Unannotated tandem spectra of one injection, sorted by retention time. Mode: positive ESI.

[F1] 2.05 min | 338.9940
146.997:11 165.008:4 182.965:67 183.966:16 184.963:19 200.975:31 201.975:5 202.972:9 210.971:3 218.985:10 223.992:3 260.979:100 261.981:31 262.976:25 278.990:35 279.991:14 280.988:13 302.005:5

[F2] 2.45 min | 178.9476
97.997:17 98.994:22 99.992:18 101.004:66 102.931:13 107.002:18 107.999:23 116.006:14 117.006:8 119.933:7 120.955:8 134.958:100 135.962:7 138.003:12 138.967:7 147.006:9 148.004:9 168.959:7

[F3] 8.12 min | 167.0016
90.007:23 99.011:12 102.931:5 105.981:24 106.981:6 108.019:12 114.988:25 116.910:15 123.004:5 123.991:5 132.943:7 132.961:8 134.921:29 134.958:100 135.957:7 136.953:8 149.944:11 150.952:9

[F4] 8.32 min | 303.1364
116.909:4 118.925:4 133.949:14 134.921:9 134.954:4 146.998:10 150.951:5 161.945:39 162.946:4 178.947:9 179.957:7 223.946:100 224.945:7 225.012:6 225.942:6 243.113:4 257.136:4 301.167:4

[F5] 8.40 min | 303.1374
101.924:6 105.916:5 118.926:7 133.949:11 134.921:10 134.957:4 146.996:12 151.959:9 161.944:51 163.940:4 178.948:7 179.953:8 203.108:6 223.946:100 224.949:10 225.013:6 225.943:7 301.163:4

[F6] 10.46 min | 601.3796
439.321:27 440.323:6 601.376:100

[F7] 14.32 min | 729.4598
102.068:6 117.093:6 133.084:4 146.092:5 175.136:4 177.116:6 567.407:31 568.410:9 729.462:100

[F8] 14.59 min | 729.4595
117.093:10 124.083:6 133.086:11 146.098:7 175.136:7 177.115:8 199.130:7 567.404:16 568.404:5 729.462:100

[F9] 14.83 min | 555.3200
117.094:2 124.083:1 175.137:1 177.112:1 553.301:2 555.320:100

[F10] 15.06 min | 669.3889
117.092:8 124.084:3 133.087:13 146.095:3 175.133:4 177.116:8 221.143:4 669.390:100

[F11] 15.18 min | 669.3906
102.068:9 117.092:9 124.084:12 133.087:9 146.097:7 155.101:11 175.135:8 177.115:12 199.125:5 669.388:100

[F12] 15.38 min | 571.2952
117.091:5 155.107:4 175.136:3 431.185:3 443.196:77 444.197:10 555.318:5 571.295:100

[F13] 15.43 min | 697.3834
89.061:2 102.070:3 117.093:11 124.082:5 133.087:15 144.080:3 146.095:4 155.100:3 177.116:7 199.126:3 233.175:3 697.385:100

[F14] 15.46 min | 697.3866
89.060:4 102.068:4 117.092:8 120.082:3 124.082:7 133.087:19 144.078:4 155.103:5 166.093:4 175.133:4 177.114:10 199.128:4 221.139:3 233.180:3 697.386:100

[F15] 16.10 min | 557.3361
117.092:7 124.080:2 133.086:4 175.136:3 177.112:4 555.320:11 557.333:100

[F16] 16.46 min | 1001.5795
117.088:4 177.113:4 221.138:4 999.559:16 1001.578:100

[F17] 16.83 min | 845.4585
102.067:4 111.120:4 117.092:20 124.083:4 133.087:13 146.097:4 155.102:4 166.091:7 175.137:8 177.114:19 188.105:8 199.128:4 210.121:6 221.142:5 233.178:8 679.462:7 766.555:5 845.457:100

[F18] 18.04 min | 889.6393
115.077:8 117.092:100 133.087:49 144.077:12 155.099:10 166.092:16 175.135:81 176.136:9 177.112:43 188.104:18 199.130:12 210.117:17 221.141:22 233.176:40 243.151:12 254.146:13 407.299:8 887.607:11

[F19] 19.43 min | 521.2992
95.086:8 129.102:12 133.086:10 141.104:8 145.050:7 177.113:9 239.239:58 240.244:9 267.160:11 311.032:15 311.259:7 313.277:100 314.278:16 331.288:11 385.210:10 387.210:14 389.203:9 503.382:8

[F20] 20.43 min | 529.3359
102.068:5 103.076:2 111.118:2 117.092:5 124.082:6 133.087:18 144.077:3 146.093:5 155.099:3 175.135:2 177.113:7 188.106:2 221.142:2 233.173:2 529.338:100

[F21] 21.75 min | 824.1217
117.092:54 133.087:33 144.077:15 166.091:22 175.134:25 177.113:21 188.104:16 210.118:15 221.140:15 232.131:14 233.177:13 505.336:11 621.424:13 679.464:12 737.507:11 795.552:10 822.237:42 822.572:100

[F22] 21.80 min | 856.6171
111.119:1 117.092:4 124.081:1 131.073:1 133.087:4 144.079:1 155.100:1 166.092:2 175.134:2 177.113:2 188.104:2 199.125:2 210.117:1 221.140:2 232.129:1 233.179:1 737.510:1 856.622:100

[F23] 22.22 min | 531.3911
102.069:3 117.091:7 124.080:6 133.087:10 146.095:4 155.100:3 177.114:7 531.392:100

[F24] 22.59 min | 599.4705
102.068:14 111.118:15 117.092:77 124.083:40 133.087:100 144.077:19 146.094:11 155.100:18 166.089:27 168.108:10 175.134:44 177.113:31 188.108:10 199.130:11 233.178:18 265.167:10 305.159:14 447.295:9

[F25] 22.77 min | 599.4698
99.080:10 102.067:55 103.076:13 115.077:22 117.092:100 124.082:58 125.131:12 133.087:84 144.078:11 146.093:17 155.100:42 166.093:24 175.135:38 177.114:53 188.103:22 221.144:11 233.174:14 243.152:12

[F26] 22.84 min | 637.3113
97.101:5 102.069:8 117.092:19 124.084:9 133.087:42 144.078:6 155.101:7 175.132:10 177.115:18 199.125:5 221.139:5 393.093:5 525.185:11 526.189:7 581.248:100 582.250:30 583.257:8 637.311:85

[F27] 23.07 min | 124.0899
106.064:3 107.074:5 109.064:2 121.092:4 122.098:17 124.088:100

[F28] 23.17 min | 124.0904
106.066:4 122.098:18 124.089:100

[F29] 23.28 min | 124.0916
107.064:3 122.098:14 124.088:100

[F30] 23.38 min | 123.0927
106.066:8 107.074:11 123.093:100

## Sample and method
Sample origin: Nostoc calcicola
Acquired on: impact
Fraction: BB3
Dataset: Fractionation of strain 142 and 5
Accession: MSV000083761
